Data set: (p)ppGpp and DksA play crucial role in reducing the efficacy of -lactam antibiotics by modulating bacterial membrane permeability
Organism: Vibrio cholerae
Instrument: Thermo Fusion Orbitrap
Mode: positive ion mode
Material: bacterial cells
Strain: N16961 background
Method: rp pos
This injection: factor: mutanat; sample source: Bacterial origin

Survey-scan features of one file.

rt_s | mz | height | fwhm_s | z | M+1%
627 | 295.227 | 1.1e4 | 9 | - | -
627 | 736.843 | 1.1e4 | 9 | - | -
629 | 386.732 | 3.7e4 | 23 | 2 | 48
629 | 652.455 | 2.4e4 | 11 | - | -
629 | 463.841 | 1.7e4 | 11 | - | -
629 | 383.765 | 1.5e4 | 37 | - | -
629 | 466.319 | 1.4e4 | 7 | - | -
629 | 372.319 | 8.6e3 | 12 | - | -
629 | 317.211 | 8.5e3 | 16 | - | -
630 | 312.363 | 3.5e4 | 7 | - | -
630 | 284.331 | 2.7e4 | 7 | - | -
630 | 298.347 | 1.8e4 | 12 | - | -
630 | 734.533 | 1.5e4 | 25 | - | -
630 | 604.539 | 1.1e4 | 29 | - | -
630 | 496.445 | 9.3e3 | 14 | - | -
630 | 273.242 | 9.0e3 | 29 | - | -
632 | 422.303 | 2.1e4 | 7 | - | -
632 | 337.235 | 2.0e4 | 11 | - | -
632 | 392.256 | 1.8e4 | 36 | - | -
632 | 538.520 | 1.7e4 | 20 | - | -
634 | 414.431 | 3.3e4 | 16 | - | -
634 | 416.374 | 3.2e4 | 7 | - | -
634 | 457.436 | 2.5e4 | 11 | - | -
634 | 517.421 | 1.9e4 | 16 | - | -
634 | 365.266 | 1.4e4 | 7 | - | -
634 | 421.329 | 1.3e4 | 11 | - | -
634 | 383.314 | 9.5e3 | 12 | - | -
634 | 757.498 | 8.9e3 | 21 | - | -
636 | 287.201 | 3.8e4 | 12 | - | -
636 | 603.535 | 2.4e4 | 75 | - | -
636 | 587.465 | 2.4e4 | 32 | 1 | 41
636 | 702.507 | 1.2e4 | 18 | - | -
636 | 223.206 | 1.1e4 | 29 | - | -
636 | 738.012 | 1.0e4 | 18 | - | -
636 | 777.568 | 9.8e3 | 9 | - | -
638 | 663.454 | 2.8e4 | 34 | 1 | 39
638 | 413.266 | 2.7e4 | 66 | - | -
638 | 559.517 | 2.3e4 | 27 | - | -
638 | 353.266 | 2.2e4 | 16 | - | -
638 | 582.509 | 2.2e4 | 34 | - | -
